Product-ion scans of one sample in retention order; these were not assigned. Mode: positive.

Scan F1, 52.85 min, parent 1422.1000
1405.6249	57
1402.4562	54
1401.6901	145
1400.5845	219
1398.6331	57
1388.7512	99
1384.2937	79
1375.1401	160
1359.7559	52
1358.5493	58
1354.4744	50
1353.1511	75
1344.8002	90
1334.6294	58
1306.7031	53
1290.9995	269
1289.8777	999
1251.8884	76
1191.0427	207
1189.9424	778
1178.9746	84
1178.0205	107
1172.8558	54
1091.0708	113
1089.9893	620
1079.0170	86
1077.8403	232
1074.0254	53
979.2594	92
978.5978	107
977.8723	193
966.1067	70
958.1449	55
878.3770	89
866.1190	66
746.5115	66

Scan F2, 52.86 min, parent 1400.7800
1391.0009	241
1389.9396	210
1381.5525	238
1380.5151	293
1376.8049	208
1376.1112	759
1373.3096	226
1368.2590	243
1366.3505	261
1365.4139	175
1360.1520	539
1355.9902	139
1353.8992	113
1353.0012	999
1351.2715	178
1350.4043	113
1349.7021	138
1338.3918	173
1334.3918	138
1331.8958	269
1317.9209	177
1315.0283	132
1314.2468	209
1313.5215	144
1312.4928	643
1297.1743	160
1291.8396	158
1280.7017	129
1260.5696	135
1243.5408	189
1148.4139	214
1098.4817	134
1095.6392	169
1084.8568	152
966.5999	122
809.4496	119

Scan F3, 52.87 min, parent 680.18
663.4252	647
662.5539	383
661.4787	357
655.7989	109
652.4767	79
643.1226	78
636.9086	82
634.7726	126
633.7615	284
632.7468	257
623.5798	136
622.7454	355
621.7723	242
620.9066	357
620.1774	246
618.9601	110
612.7156	733
611.7692	313
610.7363	999
595.8169	113
594.8215	250
593.7846	107
567.1495	148
564.7203	286
563.8615	140
562.6248	476
560.7095	124
554.7380	76
553.9180	69
552.9516	218
544.8711	245
543.8818	233
542.7478	702
496.8509	140
474.8306	80
406.9441	81

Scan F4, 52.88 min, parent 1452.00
1435.9664	330
1434.7440	267
1433.6537	249
1432.4230	508
1431.4886	457
1430.4440	658
1429.0142	268
1426.8711	225
1420.7306	999
1417.3763	119
1413.8091	138
1413.1798	179
1407.1469	120
1402.6312	196
1400.3729	248
1388.8014	343
1384.4611	338
1379.8306	124
1376.1587	172
1370.9170	205
1366.2908	158
1364.2861	117
1363.1910	111
1354.8315	147
1351.3521	188
1350.2267	110
1349.2346	140
1345.9241	111
1340.5504	122
1336.4518	127
1325.1522	605
1323.4528	144
1280.2737	109
1056.3290	125
1055.4801	211
1022.0869	122

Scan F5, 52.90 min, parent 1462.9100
1447.7186	354
1446.5240	181
1443.8458	203
1442.8773	327
1441.8267	347
1440.2004	162
1439.5529	460
1438.5750	272
1436.9427	485
1435.6300	189
1434.7644	999
1424.9160	389
1422.7410	861
1418.7394	264
1417.8524	199
1413.3237	289
1412.4062	194
1410.3591	215
1407.7263	206
1404.7384	202
1403.4528	364
1400.5308	155
1393.4485	415
1391.7366	418
1388.2183	562
1349.6603	471
1345.2324	191
1344.1268	194
1326.1045	217
1306.2980	341
1289.9766	280
1282.2661	193
1266.3732	200
1163.5889	190
1046.3352	163
568.5767	162

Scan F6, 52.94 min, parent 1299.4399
1286.3477	999
1282.7566	981
1281.7489	836
1280.2064	589
1279.2261	333
1278.4624	277
1277.4458	758
1275.4871	373
1274.4045	257
1265.1771	256
1262.5764	294
1258.5693	581
1256.8448	285
1255.3232	219
1252.5126	284
1240.9849	242
1238.5167	307
1234.9114	296
1230.4707	320
1229.5122	696
1225.5461	350
1222.7124	210
1221.6405	250
1209.7062	505
1206.1840	270
1200.9062	421
1187.0924	224
1170.7454	325
1164.1854	258
1146.3232	319
1124.4701	271
1093.6641	275
1004.5718	197
995.4940	296
636.6198	296
549.8113	186

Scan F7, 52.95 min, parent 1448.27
1439.2927	225
1427.9619	536
1427.3158	802
1426.6676	303
1425.7596	223
1425.0958	287
1423.0571	362
1421.5103	486
1418.3436	419
1417.3007	300
1415.0682	506
1411.1857	999
1409.9464	990
1409.0975	509
1407.8711	223
1399.7594	203
1395.6561	321
1393.4314	217
1381.9147	395
1379.4968	483
1370.9897	428
1358.8341	466
1354.0281	484
1338.0764	395
1329.3849	403
1323.5369	287
1275.6748	413
1258.2743	434
1254.4816	207
1207.8782	254
1121.6440	478
1110.9871	316
749.0610	214
717.7114	213
656.0956	204
591.2090	295

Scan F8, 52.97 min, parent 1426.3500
1424.7823	137
1423.9766	999
1405.1547	90
1403.8187	117
1403.1324	191
1402.0356	633
1389.0432	917
1387.5670	179
1385.3726	107
1380.6646	152
1375.5859	96
1373.8203	308
1372.7058	140
1370.0654	73
1368.4199	82
1367.5933	319
1366.3979	95
1365.7197	84
1358.3713	96
1356.7720	212
1350.1783	160
1338.2319	77
1323.4646	597
1320.3190	97
1314.8916	83
1310.8646	100
1309.8289	140
1306.8872	100
1290.1162	587
1281.3771	123
1236.5001	91
1177.9161	100
1173.0916	107
939.9434	102
804.3612	76
526.7836	83

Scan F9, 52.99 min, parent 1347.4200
1340.5172	212
1338.4510	387
1331.0547	236
1329.0756	198
1328.1326	384
1327.1708	999
1325.5297	325
1324.0088	311
1322.4418	336
1314.6677	262
1313.2131	936
1312.0414	277
1310.6498	658
1303.0469	715
1302.0829	269
1301.0404	260
1300.0819	510
1291.2981	222
1290.4373	285
1289.4326	632
1288.1156	317
1286.4541	219
1279.9218	284
1278.5039	205
1275.2552	542
1273.6466	202
1266.5830	332
1265.2134	255
1260.0275	189
1210.2463	343
1209.4120	267
1199.8397	209
1170.1509	222
1084.4824	253
867.8821	260
726.7276	347

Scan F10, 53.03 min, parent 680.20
668.6572	67
663.3857	368
662.6147	249
661.5189	466
660.6209	62
656.4138	72
654.4877	64
644.5991	95
635.7392	114
634.7159	122
633.7927	245
632.7091	195
622.8944	291
621.7156	133
620.6474	412
618.6960	125
612.8660	479
611.8535	360
610.7675	999
594.7789	174
589.2902	67
564.8548	165
564.0438	143
562.8127	352
560.7640	85
553.7038	87
552.7723	245
550.6729	62
544.8759	354
543.9860	230
542.7319	673
496.8393	124
484.8497	58
475.9429	66
474.8889	62
428.9050	72

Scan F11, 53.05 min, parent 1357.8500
1340.9548	280
1339.8019	428
1338.7877	725
1337.7625	610
1332.7922	999
1329.5400	486
1322.3672	214
1320.6172	352
1319.4988	275
1317.7946	334
1312.4656	259
1308.4434	463
1302.3618	445
1299.6813	239
1289.2358	294
1282.1931	264
1276.9684	478
1259.1963	203
1246.2308	201
1245.1426	329
1243.5856	219
1240.1056	206
1238.1074	489
1222.6226	361
1193.4404	259
1183.8630	325
1174.5713	308
1125.2800	332
1105.9036	200
1100.5789	204
1073.8243	290
1035.1683	300
1009.7932	341
972.7609	319
952.5076	206
605.6674	204

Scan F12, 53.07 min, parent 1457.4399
1443.8760	117
1437.7068	211
1435.2413	283
1432.6527	121
1431.7711	297
1428.8909	348
1427.5259	92
1423.9374	999
1423.1268	234
1421.1908	311
1419.9166	132
1418.7997	159
1417.8470	347
1416.2880	98
1413.6980	253
1401.0239	103
1397.1904	396
1387.3177	151
1384.3536	183
1381.3960	138
1378.7505	116
1369.4910	298
1351.4014	108
1335.5303	105
1311.4061	81
1293.8324	249
1280.1797	93
1260.0657	84
1249.0239	113
1171.0642	149
1112.5916	125
1110.2507	91
980.7000	165
967.7461	81
899.3488	85
704.3038	90

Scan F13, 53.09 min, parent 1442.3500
1421.6996	734
1420.6871	273
1417.4893	433
1413.5648	165
1408.4708	191
1407.1124	159
1406.0004	999
1405.1451	200
1402.3297	148
1397.4716	269
1390.3801	224
1386.4609	278
1385.3763	273
1383.6953	189
1377.3743	257
1375.5696	238
1373.6646	175
1372.0483	550
1354.5018	255
1342.3318	206
1327.1006	200
1322.3590	286
1295.3721	195
1287.6768	262
1277.0884	191
1271.5186	160
1203.4845	184
1201.4805	156
1185.4229	186
1120.7451	181
1109.4502	313
982.0676	177
917.7073	143
835.4169	178
743.9423	199
627.0963	161

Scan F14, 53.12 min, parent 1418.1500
1402.4928	230
1401.0967	103
1399.3209	151
1395.8944	195
1395.0099	387
1393.3766	220
1392.2328	419
1390.1982	587
1387.0054	999
1385.1212	163
1384.3047	290
1382.1013	329
1381.2219	595
1375.4025	217
1374.6749	375
1367.4869	106
1366.0239	98
1364.8879	214
1362.9210	918
1353.0332	502
1348.2292	147
1343.4336	139
1340.9368	265
1326.0013	290
1322.1661	134
1314.3885	108
1312.8057	126
1302.0801	108
1298.7858	122
1280.7285	217
1262.4622	101
1255.8904	256
1227.8915	116
1221.7567	163
1113.1038	117
1047.7800	100

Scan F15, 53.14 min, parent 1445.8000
1426.6599	66
1425.6465	109
1422.5114	199
1421.3453	103
1420.4482	87
1419.7448	100
1417.7836	999
1416.9690	138
1412.6683	150
1410.7535	111
1409.6155	101
1406.0521	190
1399.5032	456
1398.6482	120
1396.4747	282
1389.4971	89
1387.0815	91
1380.2153	127
1377.3159	170
1351.7627	152
1350.0095	73
1343.4771	78
1312.0724	164
1306.7373	74
1292.7054	71
1281.5439	63
1278.0349	94
1276.1837	66
1239.2268	60
1229.8270	74
1207.3062	60
1163.3192	77
1098.9108	64
903.9669	81
900.5090	69
813.2242	70

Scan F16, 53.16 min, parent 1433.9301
1424.7083	375
1423.0138	115
1417.2623	159
1416.0555	288
1415.4407	108
1412.6259	101
1412.0221	340
1409.7612	263
1397.5385	118
1393.8141	148
1386.5442	158
1385.5739	275
1370.6086	519
1363.5481	465
1336.0795	142
1318.6505	441
1313.7343	135
1308.8127	142
1301.3057	999
1278.2783	169
1270.1655	185
1269.4968	170
1266.7964	110
1266.1360	148
1231.6882	125
1197.5355	98
1185.8057	393
1153.7288	696
1129.8188	139
1118.4841	168
822.4064	167
681.2828	122
646.7462	101
636.5404	96
601.3059	216
573.1971	136

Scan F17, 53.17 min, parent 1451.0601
1437.1302	132
1434.3715	109
1432.7275	293
1431.2819	175
1425.9078	147
1422.6776	108
1421.8223	123
1420.4420	72
1418.9171	362
1417.6493	90
1416.4987	218
1415.8136	108
1415.1216	414
1413.4757	104
1411.9929	346
1409.4364	999
1405.1722	111
1404.3412	161
1393.3701	77
1386.3265	142
1383.7969	80
1368.6826	83
1362.4226	72
1356.9204	69
1347.3577	62
1339.9427	62
1328.3613	228
1325.6760	99
1324.8157	82
1305.1881	66
1303.6149	66
1279.8774	102
1271.4912	93
1100.4905	146
1023.2328	112
834.3718	67

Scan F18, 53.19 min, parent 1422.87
1396.7411	78
1395.6359	999
1394.5552	60
1386.4757	93
1385.4569	180
1381.4380	84
1378.9697	72
1374.3066	65
1372.3335	54
1367.0494	62
1354.0830	56
1350.1782	69
1340.2902	72
1330.1167	57
1300.2236	54
1291.0039	237
1289.9990	645
1270.4459	71
1193.3379	73
1192.1897	73
1191.0540	103
1190.0112	640
1178.0491	76
1170.0813	53
1091.2004	111
1090.0636	535
1078.9722	73
1077.9417	241
1068.8914	65
979.1449	175
977.9517	145
966.1198	136
878.9886	63
878.1346	68
866.1979	136
808.8796	62

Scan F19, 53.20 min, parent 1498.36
1481.9091	55
1481.0233	94
1480.1505	199
1478.4618	145
1474.0656	116
1472.9493	71
1470.5013	934
1468.4188	204
1466.4341	999
1465.2544	133
1459.1924	457
1456.3156	89
1451.5062	95
1450.2296	90
1446.7185	81
1440.6720	417
1440.0459	167
1439.4296	133
1434.8175	134
1428.1476	64
1421.4098	544
1420.7639	74
1416.4674	53
1414.9624	180
1413.5228	112
1401.9954	58
1400.5071	68
1397.8647	72
1381.8817	179
1380.8606	56
1367.8685	55
1363.9307	54
1356.2664	71
1252.4016	88
1242.0132	58
1209.1372	135

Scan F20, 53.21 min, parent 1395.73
1381.6466	390
1371.6956	342
1367.3115	699
1364.9689	232
1363.8802	276
1361.9948	363
1359.1254	322
1356.9277	337
1354.8169	999
1349.5870	249
1340.8435	321
1339.7422	398
1338.4045	393
1336.1309	391
1334.8590	576
1329.2584	606
1326.2048	256
1322.6996	291
1318.0023	254
1316.4637	382
1314.2472	432
1312.6265	262
1291.7197	345
1290.8270	338
1289.0786	723
1280.8127	227
1268.5297	404
1258.6107	422
1247.3263	278
1245.6653	415
1238.6166	354
1209.8533	293
1208.0046	241
1125.2985	246
852.5497	251
727.3985	264

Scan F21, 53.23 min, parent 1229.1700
1219.8135	283
1214.6945	618
1213.9529	250
1210.3202	340
1209.4956	999
1206.5881	376
1205.2539	566
1201.6147	434
1199.2040	628
1194.5054	644
1193.8195	415
1191.4010	766
1189.2850	557
1172.5778	312
1170.5531	548
1164.0283	252
1162.3457	216
1159.4434	354
1153.5332	363
1138.9781	482
1125.7568	212
1102.7477	229
1087.3131	248
1079.3905	263
1067.0994	539
1060.3464	366
1058.4858	331
1034.6771	328
1026.1472	341
1011.9607	294
1008.5022	243
1005.3096	253
985.7201	289
942.8287	224
761.5765	247
750.4672	278

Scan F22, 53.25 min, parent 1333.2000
1315.3530	156
1314.4868	648
1313.3087	622
1312.3535	178
1309.7175	609
1307.5542	999
1304.3853	280
1303.7576	171
1302.9851	897
1301.3250	170
1299.8811	305
1294.8323	152
1293.9807	908
1290.3433	260
1288.0627	410
1279.2606	410
1277.5918	160
1273.4552	213
1271.9033	216
1268.3551	144
1264.6874	280
1263.2601	280
1253.5739	384
1252.6006	220
1251.0396	213
1249.9087	291
1240.8090	430
1220.2930	219
1196.2660	220
1186.6427	197
1181.3757	164
1170.9624	263
1113.6187	164
1000.7593	150
937.9790	163
879.2014	247

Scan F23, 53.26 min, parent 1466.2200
1453.4468	639
1449.4786	202
1446.2983	194
1440.2719	994
1436.4625	438
1435.4326	999
1434.7913	148
1433.9022	131
1432.9722	127
1431.5150	151
1430.8917	125
1427.6659	164
1426.7015	121
1421.8250	122
1420.4496	112
1418.5822	169
1416.9033	177
1404.2672	109
1398.9893	141
1398.0054	298
1394.4797	379
1392.1741	100
1386.5603	129
1381.5076	203
1377.6007	174
1367.1964	99
1366.2327	141
1351.6387	235
1302.5310	306
1257.3253	108
1246.8312	118
1194.2944	137
756.0918	125
699.9358	110
690.4457	145
685.7541	107

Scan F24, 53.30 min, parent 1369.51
1352.0259	291
1347.1796	649
1346.3890	301
1341.7764	999
1340.5005	367
1338.5248	395
1337.5942	443
1335.0194	235
1332.5774	317
1330.0020	356
1327.9347	530
1326.6836	251
1325.6230	242
1323.4135	258
1322.2067	528
1321.2390	239
1318.4077	172
1317.1871	381
1312.4076	385
1299.4609	740
1289.5917	220
1238.3724	185
1235.4844	337
1233.4799	293
1218.0447	255
1202.1543	215
1199.2910	254
1198.5891	214
1179.9316	169
1176.3433	208
1151.2655	169
1143.7180	310
1139.5790	179
830.9667	291
672.4296	186
540.7917	190

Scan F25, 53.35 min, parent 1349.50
1339.0984	370
1332.2954	828
1331.0090	590
1328.6792	535
1327.1521	280
1324.0718	347
1322.1292	393
1318.3271	239
1317.5444	309
1316.5247	562
1314.0612	323
1313.2871	999
1311.7546	512
1306.5007	380
1302.3923	227
1301.2552	724
1299.3044	383
1294.4626	203
1292.0215	899
1280.3325	356
1277.5239	209
1258.5276	509
1257.4824	238
1255.9388	243
1246.6146	479
1245.4520	349
1219.5309	198
1213.5848	273
1195.6619	215
1174.7292	242
1103.3878	200
1096.2318	295
1070.1885	219
905.1564	227
686.4139	219
685.6074	393

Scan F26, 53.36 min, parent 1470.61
1452.6680	116
1450.9164	96
1449.9877	118
1447.6147	594
1444.8636	999
1442.2946	170
1441.0587	89
1439.1605	697
1434.1926	200
1428.1740	159
1424.2471	491
1423.2482	131
1422.0892	583
1420.3496	82
1419.7435	188
1415.5200	301
1414.5494	119
1413.3347	79
1412.3152	137
1411.2769	181
1401.5732	120
1399.4065	77
1391.3102	85
1377.2896	279
1362.4521	78
1354.0573	72
1338.2388	83
1293.5653	84
1278.6710	94
1257.7861	71
1226.4023	150
1184.7550	109
1113.2246	894
874.5500	77
846.2061	98
602.0099	72

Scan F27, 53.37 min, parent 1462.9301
1446.8513	248
1444.7369	271
1442.6754	177
1440.2013	197
1439.0353	315
1436.3700	826
1430.2994	368
1429.5726	257
1427.7656	327
1426.1173	381
1419.0620	262
1418.1266	245
1416.9417	342
1415.7904	380
1415.0732	259
1413.8420	202
1412.2600	232
1410.0746	403
1406.6315	999
1405.0375	501
1400.6505	252
1398.5515	294
1386.6764	419
1370.9226	434
1370.0139	194
1335.5333	213
1319.7307	195
1315.3866	223
1292.1472	326
1280.3367	202
1277.6019	449
1272.6006	235
1232.3896	233
1169.6519	301
1132.4414	347
762.1476	261

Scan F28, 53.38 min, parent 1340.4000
1331.4919	668
1327.5078	363
1324.4883	255
1322.5447	668
1321.3243	817
1320.1970	263
1318.7491	481
1316.6515	692
1315.0059	495
1314.0356	642
1312.9833	641
1311.7217	464
1306.1501	684
1304.9880	272
1303.9895	304
1299.2109	381
1293.3545	333
1283.2805	999
1280.8066	288
1279.0565	241
1278.2295	555
1273.6919	531
1253.9324	268
1249.6462	802
1239.4788	284
1227.8772	658
1197.6566	261
1172.8245	215
1156.0750	245
1134.3931	314
1100.1135	317
1085.1760	372
1077.3511	233
1076.4014	306
1067.7020	265
1059.4998	235

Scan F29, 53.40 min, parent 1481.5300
1469.9631	145
1467.9384	115
1463.6848	145
1461.8029	505
1460.0315	139
1459.1309	371
1458.3892	288
1456.5536	279
1453.9827	693
1452.7938	414
1450.9529	235
1450.2865	999
1449.2399	780
1447.2534	161
1442.7206	160
1440.2059	119
1438.4707	133
1436.1769	188
1429.7389	496
1427.3226	578
1426.0980	133
1422.0713	302
1408.2103	395
1396.9583	129
1393.4946	222
1386.8174	125
1384.2319	156
1381.1582	329
1359.4758	178
1350.9128	367
1350.0997	184
1337.2672	293
1313.9221	238
1312.2721	107
1183.8850	114
1012.3669	687

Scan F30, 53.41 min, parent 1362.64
1344.5050	999
1343.2817	387
1339.7222	751
1338.3501	463
1337.0103	733
1335.7375	702
1334.4774	380
1333.7196	782
1332.3634	330
1331.6079	292
1329.7788	333
1327.8403	371
1320.9086	705
1319.9570	447
1316.9717	475
1315.6451	332
1314.7715	517
1313.3953	465
1311.3154	341
1308.3237	368
1297.5059	585
1289.9541	403
1287.1726	389
1278.6888	290
1259.6162	652
1254.5530	350
1251.4569	289
1228.5167	703
1226.6855	351
1209.6245	287
1202.0616	449
1196.4875	355
1134.8054	290
1121.3063	436
1020.1147	390
666.5503	308

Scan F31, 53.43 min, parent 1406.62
1388.2422	56
1386.4321	71
1383.2317	320
1381.6274	450
1380.4558	100
1379.5864	73
1377.3887	159
1374.8015	999
1372.5792	155
1370.6267	122
1368.8333	88
1367.6598	231
1366.9446	245
1363.5382	142
1360.6569	66
1355.3345	320
1352.5444	60
1344.7069	119
1343.1609	101
1338.7709	63
1327.5527	86
1324.1819	60
1323.5189	84
1302.7976	104
1296.6790	96
1280.2933	69
1270.9827	100
1251.7860	56
1248.1901	73
1246.8374	60
1188.4172	90
1169.5327	63
1148.3691	58
1077.2402	61
1024.7317	66
540.3970	57

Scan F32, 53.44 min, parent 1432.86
1415.4996	297
1414.6495	161
1413.4359	145
1412.5137	348
1411.4325	318
1410.1942	327
1407.3473	282
1406.5610	379
1404.5697	280
1403.1736	135
1401.0581	161
1396.6099	157
1394.3151	232
1392.0336	999
1388.2021	419
1382.3628	270
1373.8574	255
1370.3555	186
1369.6104	162
1364.7742	184
1359.8851	154
1355.7739	344
1319.1759	178
1310.3228	157
1303.8540	161
1295.4703	136
1294.7458	205
1268.0609	246
1262.4740	135
1240.8606	187
1203.4885	215
1201.3813	224
1189.0062	187
1116.0238	173
958.7607	167
935.6954	182

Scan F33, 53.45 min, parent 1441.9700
1426.9640	703
1423.9640	717
1422.6381	933
1421.5670	367
1420.9576	701
1419.6831	272
1417.8698	727
1417.1985	536
1415.0831	276
1413.4987	641
1412.1636	622
1411.1096	414
1410.0612	714
1408.8014	497
1407.8285	999
1404.8027	319
1397.5787	757
1394.8148	497
1391.2642	478
1385.8573	837
1380.8093	313
1378.8649	329
1377.6023	557
1373.2870	490
1372.4648	333
1371.3435	303
1352.5176	405
1325.0916	365
1320.7664	298
1315.8654	365
1302.8506	501
1295.4846	328
1266.0990	467
1215.4839	461
1197.2742	370
931.3910	360

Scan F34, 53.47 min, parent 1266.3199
1254.8704	367
1250.6838	467
1250.0361	208
1247.5957	338
1246.7483	264
1243.2339	363
1242.4819	341
1241.6785	284
1238.6393	454
1237.6960	234
1233.4313	195
1232.3984	296
1230.8069	243
1230.1849	263
1229.2784	515
1220.4480	589
1217.4849	371
1213.8950	188
1212.2307	280
1206.1350	204
1203.5020	169
1202.4720	225
1197.7620	224
1196.6818	999
1190.1497	187
1186.1941	172
1172.2405	182
1171.0759	176
1162.3389	340
1158.0631	589
1154.5360	211
1131.5256	186
1130.1477	471
1100.3844	312
1072.6575	192
1059.7675	170

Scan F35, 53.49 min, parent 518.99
502.9776	552
415.2182	28
341.1346	22
298.8050	118
281.0483	999
221.1291	23

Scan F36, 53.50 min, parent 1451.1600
1432.2731	71
1427.1537	125
1425.9675	285
1424.2509	999
1421.7345	88
1420.9542	67
1418.9789	100
1418.2729	98
1417.3885	101
1415.8275	205
1408.0089	70
1406.1538	58
1405.1692	355
1398.6324	63
1393.7827	192
1382.1471	290
1374.7034	62
1371.4233	573
1369.3772	71
1366.4198	60
1351.2521	74
1342.5461	65
1341.5476	136
1332.8488	60
1324.4705	72
1321.9856	114
1321.3442	70
1287.6676	75
1257.5211	70
1229.5486	80
1228.9170	67
1192.3828	91
1145.8588	72
1069.6848	72
926.9711	76
818.1511	71

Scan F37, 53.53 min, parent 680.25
667.7193	104
663.5172	648
662.8985	104
662.2828	230
661.2460	427
656.4224	114
645.1049	80
644.0320	71
643.0730	144
634.7487	118
633.7864	256
632.7879	180
631.6940	82
622.7724	276
621.7661	235
620.6968	438
619.5639	104
618.6118	147
612.7733	324
611.7120	394
610.7177	999
609.7133	82
594.7452	249
593.9282	170
564.8229	167
563.6688	93
562.8359	361
560.7686	94
554.4710	237
552.7625	178
544.8332	373
543.9274	170
542.7603	778
496.5351	117
485.0820	82
474.7805	77

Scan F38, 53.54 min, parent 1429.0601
1412.2528	305
1410.1174	366
1407.4010	175
1406.4727	310
1404.1075	99
1401.3832	101
1399.7041	92
1399.0586	100
1397.9996	999
1396.1411	101
1392.9723	167
1392.1628	934
1390.5490	87
1389.8180	164
1387.9230	250
1381.3059	136
1375.9869	143
1372.4276	168
1364.3777	170
1360.3770	108
1359.4141	275
1340.6805	110
1335.0521	122
1330.3538	206
1321.0212	110
1314.4937	147
1305.6614	188
1303.3843	103
1296.8594	163
1280.2194	210
1162.7305	86
1144.2246	233
1124.6470	144
1106.4846	112
923.7285	87
479.1893	107

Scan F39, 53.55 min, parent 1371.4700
1361.8269	317
1356.7297	305
1355.1343	371
1353.1903	194
1352.3054	999
1349.9044	655
1339.3884	351
1336.9580	349
1335.6794	416
1335.0010	359
1332.7930	209
1331.2434	241
1330.3511	715
1329.4104	335
1328.4851	191
1324.4836	187
1322.4598	447
1317.0876	282
1316.1279	212
1312.4265	518
1311.3328	229
1301.0634	191
1293.7568	370
1286.3046	344
1284.7279	204
1281.9534	338
1272.4825	316
1254.9817	470
1250.5066	270
1235.8562	340
1159.6790	252
1112.1992	250
1090.8152	238
1070.9900	231
1070.0979	250
645.3193	290

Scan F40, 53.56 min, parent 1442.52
1429.6329	199
1422.1084	467
1420.6747	481
1418.6090	311
1414.3864	242
1411.2709	289
1409.5219	604
1408.6608	573
1407.9120	166
1405.5420	142
1404.3586	123
1403.2994	128
1400.1544	999
1397.3883	210
1390.2698	182
1388.8928	176
1383.4491	208
1380.0547	445
1377.5922	185
1376.7960	156
1373.3911	299
1369.7468	275
1368.5944	494
1364.2429	318
1340.1343	293
1249.8002	143
1248.6116	171
1215.1818	247
1203.5441	219
1187.5940	128
1155.9016	241
1135.0380	205
1123.4495	122
1098.5935	145
1024.9012	161
971.2943	205

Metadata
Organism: Prochlorococcus marinus
Acquired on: LTQ XL
Preparation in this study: Total lipid extract of culture; LTQ XL mass spectrometry, positive ion mode.
Extract: total lipid extract
Method: LTQ XL, positive mode
Material: culture cells
Strain: MIT 9215
Study: Prochlorococcus marinus str. MIT 9215 TLE positive mode
